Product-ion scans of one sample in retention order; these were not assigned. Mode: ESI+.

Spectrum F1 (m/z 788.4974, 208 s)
{"masses": [788.506,785.951,770.549,770.495,756.484,752.514,752.465,729.437,728.435,647.495,617.174,616.178,615.448,339.298,313.283,313.266,277.184,185.079,184.076,171.109,59.064], "heights": [999,10,10,117,43,14,14,43,9,126,22,17,54,10,12,12,25,31,120,7,24]}

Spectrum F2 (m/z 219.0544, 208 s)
{"masses": [159.033,159.000,98.977,54.989], "heights": [219,126,999,75]}

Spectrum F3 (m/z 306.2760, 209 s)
{"masses": [289.270,289.223,289.118,289.061,246.094,235.029,228.968,223.118,219.175,171.131,163.049,141.940,113.065,88.113,73.064,57.036], "heights": [300,450,150,300,416,812,534,396,392,347,338,421,999,900,226,67]}

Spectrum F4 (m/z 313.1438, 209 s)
{"masses": [313.146,239.066,205.089,149.024,91.056], "heights": [301,20,278,999,799]}

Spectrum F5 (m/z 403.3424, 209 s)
{"masses": [385.328,385.176,342.961,95.086,71.051], "heights": [999,66,31,25,55]}

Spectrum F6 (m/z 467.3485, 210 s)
{"masses": [467.347,449.336,432.078,391.287,149.025,59.066], "heights": [999,62,233,19,18,15]}

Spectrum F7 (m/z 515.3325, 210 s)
{"masses": [515.331,498.266,497.310,480.278,471.344,455.317,453.329,395.189,59.061], "heights": [999,67,44,66,387,85,271,20,15]}

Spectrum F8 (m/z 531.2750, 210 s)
{"masses": [531.273,513.366,411.162,401.321,397.201,307.120,263.125,243.104,171.124,133.063,119.086,117.072,111.041,91.054], "heights": [999,32,77,90,66,25,31,15,19,118,386,21,10,14]}

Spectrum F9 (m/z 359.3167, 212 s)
{"masses": [342.246,342.096,341.308,301.150,213.101,59.069], "heights": [37,999,380,69,29,31]}

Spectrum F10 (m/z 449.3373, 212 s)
{"masses": [449.335,343.006,59.063], "heights": [999,40,530]}

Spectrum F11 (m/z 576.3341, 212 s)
{"masses": [531.275,401.336,397.196,307.114,263.130,243.107,235.145,133.063,119.088], "heights": [999,27,108,83,55,42,94,146,304]}

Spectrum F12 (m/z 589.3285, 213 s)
{"masses": [589.330,531.230,529.115,401.325,327.963,59.077,59.065], "heights": [999,23,45,39,18,49,121]}

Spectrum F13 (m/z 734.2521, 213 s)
{"masses": [734.246,674.229,656.172,638.160,616.173,594.178,521.138], "heights": [54,183,22,201,999,38,22]}

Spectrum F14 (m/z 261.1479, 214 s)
{"masses": [244.227,226.152,201.099,201.055,200.940,160.035,159.992,158.998,141.037,141.013,141.002,99.979,99.007,98.975,54.988], "heights": [192,61,174,261,232,388,103,309,412,49,97,286,41,999,121]}

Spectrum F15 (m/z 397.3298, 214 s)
{"masses": [397.325,337.236,323.227,285.162,100.115,95.087,88.113,59.067], "heights": [999,83,61,11,9,9,90,23]}

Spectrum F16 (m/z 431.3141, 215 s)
{"masses": [431.312,416.239,375.206,88.114], "heights": [999,92,44,16]}

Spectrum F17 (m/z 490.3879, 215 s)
{"masses": [490.387,455.367,295.062,100.113,83.089], "heights": [999,13,11,513,86]}

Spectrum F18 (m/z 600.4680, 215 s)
{"masses": [600.465,583.436,583.406,582.438,541.325,540.259,496.207,437.202,415.260,414.272,371.241,359.213,210.075,133.086,119.084,104.114,89.076,89.059], "heights": [999,40,27,33,93,29,12,12,177,17,11,16,16,57,9,8,5,8]}

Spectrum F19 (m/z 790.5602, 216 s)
{"masses": [790.559,772.548,758.488,649.523,649.487,617.460,184.073], "heights": [999,221,6,7,14,5,162]}

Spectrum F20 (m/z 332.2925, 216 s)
{"masses": [332.292,315.290,315.246,315.193,315.155,315.116,257.247,254.908,241.183,149.061,142.085,92.059,91.055,88.111,59.065], "heights": [999,28,28,14,35,11,19,25,12,113,24,27,15,15,9]}

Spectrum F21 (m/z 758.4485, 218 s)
{"masses": [758.453,756.107,740.517,723.535,698.229,698.138,662.162,654.124,636.172,630.196,630.166,617.176,616.183,585.020,341.038,184.074,88.113], "heights": [999,16,32,16,16,16,68,15,20,47,18,163,85,19,15,540,80]}

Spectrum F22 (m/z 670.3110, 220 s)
{"masses": [670.308,653.282,617.184,597.220,541.153,409.061,329.099], "heights": [195,999,31,229,122,26,26]}

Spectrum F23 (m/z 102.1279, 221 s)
{"masses": [102.130,74.100,60.085,60.048,58.068], "heights": [999,71,189,878,85]}

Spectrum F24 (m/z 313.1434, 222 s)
{"masses": [313.139,205.087,170.087,149.023,121.029,91.056,65.044], "heights": [678,234,54,999,23,547,25]}

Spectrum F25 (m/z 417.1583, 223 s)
{"masses": [417.154,361.088,359.965,229.004,147.124], "heights": [999,35,105,223,112]}

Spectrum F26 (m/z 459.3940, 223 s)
{"masses": [459.399,441.373,403.240,401.338,383.331,59.065], "heights": [999,57,14,313,73,365]}

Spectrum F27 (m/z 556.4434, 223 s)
{"masses": [556.442,539.413,539.388,521.394,521.381,371.229,327.200,317.320,315.190,177.111,133.081,131.067,89.064,89.060,59.060,57.073], "heights": [999,41,25,32,25,400,26,39,32,75,86,17,10,23,19,22]}

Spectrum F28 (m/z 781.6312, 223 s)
{"masses": [781.625,640.500,598.495,480.278,464.317,381.297,381.237], "heights": [290,24,20,41,20,999,28]}

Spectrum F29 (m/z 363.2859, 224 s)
{"masses": [363.285,280.227,280.192,280.134,242.984,242.947,149.024,139.040,59.063], "heights": [999,17,17,9,8,8,13,30,8]}

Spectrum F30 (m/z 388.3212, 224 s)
{"masses": [388.322,371.320,371.307,371.222,305.252,259.184,241.183,185.070,177.112,174.135,147.064,129.054,115.073,111.042,100.114,88.116], "heights": [755,491,807,999,87,553,194,136,66,66,272,601,27,53,75,161]}

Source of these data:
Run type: pooled QC
Method: positive mode
Study: Metabolomics Workbench ST000674 - GNPS - Bmal1-ethanol based diet and liver injury
